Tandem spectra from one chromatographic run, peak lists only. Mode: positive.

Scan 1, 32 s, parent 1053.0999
strong (>30%): 922.0073
medium (5-30%): 138.0968 228.9496 832.0303 869.9231 921.7031 922.1345 923.0084
weak (<5%): 112.8982 121.0636 132.1012 133.0991

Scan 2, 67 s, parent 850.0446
strong (>30%): 808.0005
medium (5-30%): 184.0111 241.0805 241.9936 295.0960 314.1091 420.0188 473.9265 509.9862 636.5463 648.7107 808.8288 808.9946 815.9962

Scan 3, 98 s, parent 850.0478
strong (>30%): 807.9987
medium (5-30%): 112.9042 129.0508 265.0306 434.9042 444.0260 479.1424 618.8616 635.9697 730.0057 792.1647 807.5785 808.1010 809.0057

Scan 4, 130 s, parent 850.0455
strong (>30%): 807.9973
medium (5-30%): 98.9169 225.0774 239.0878 299.0638 454.8693 462.0069 553.9080 561.1221 593.2015 732.0812 807.1342 808.1025 808.9925

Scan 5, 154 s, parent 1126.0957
strong (>30%): 188.0682 205.0973 206.0971
medium (5-30%): 147.0658 170.8665 189.0733 190.0776 244.0559 265.0442 311.1044 436.1989 922.0044 923.0123 978.2296

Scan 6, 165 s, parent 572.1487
strong (>30%): 112.0506 152.0570
medium (5-30%): 129.1005 138.0540 141.1291 153.0606 189.0844 216.0919 216.1464 266.0770 281.2350 332.1853 437.7320 444.7134

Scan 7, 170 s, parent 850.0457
strong (>30%): 808.0029
medium (5-30%): 188.0700 190.0900 225.0893 235.0935 240.0940 330.1776 365.0949 440.2144 636.7172 711.3292 771.8369 832.6675 847.3934

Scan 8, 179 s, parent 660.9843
strong (>30%): 245.1126 383.1920
medium (5-30%): 153.0533 158.1013 213.1641 242.1187 244.1016 286.0962 286.1293 301.1419 338.0914 373.1300 561.9274 562.2809

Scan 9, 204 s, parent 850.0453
strong (>30%): 807.9956
medium (5-30%): 86.0918 119.0520 209.1001 349.0489 354.1218 361.2043 363.1071 385.1127 551.0763 697.8107 708.7598 808.0862 809.0005

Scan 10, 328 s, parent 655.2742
strong (>30%): 655.2718
medium (5-30%): 98.9168 115.9578 120.0823 200.8584 232.1432 240.2417 281.0215 309.1508 310.1267 316.1170 455.3058 463.9998 481.1111

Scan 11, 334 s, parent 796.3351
strong (>30%): 409.1608 409.2547 410.1656
medium (5-30%): 96.9183 116.0691 187.0680 289.2180 300.0991 392.2844 409.2137 410.2516 411.2559 657.5754 679.1020

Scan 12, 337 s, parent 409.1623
strong (>30%): 409.1622
medium (5-30%): 84.0822 95.0875 109.1052 110.0979 163.1499 173.1293 219.1729 223.1549 230.9726 238.9003 269.1337 290.1079 329.1958

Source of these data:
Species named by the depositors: Homo sapiens
Mass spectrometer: maXis
Preparation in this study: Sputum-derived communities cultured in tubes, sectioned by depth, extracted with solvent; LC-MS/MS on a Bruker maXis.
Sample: material: sputum culture section
Dataset: 3D WinCF Tubes
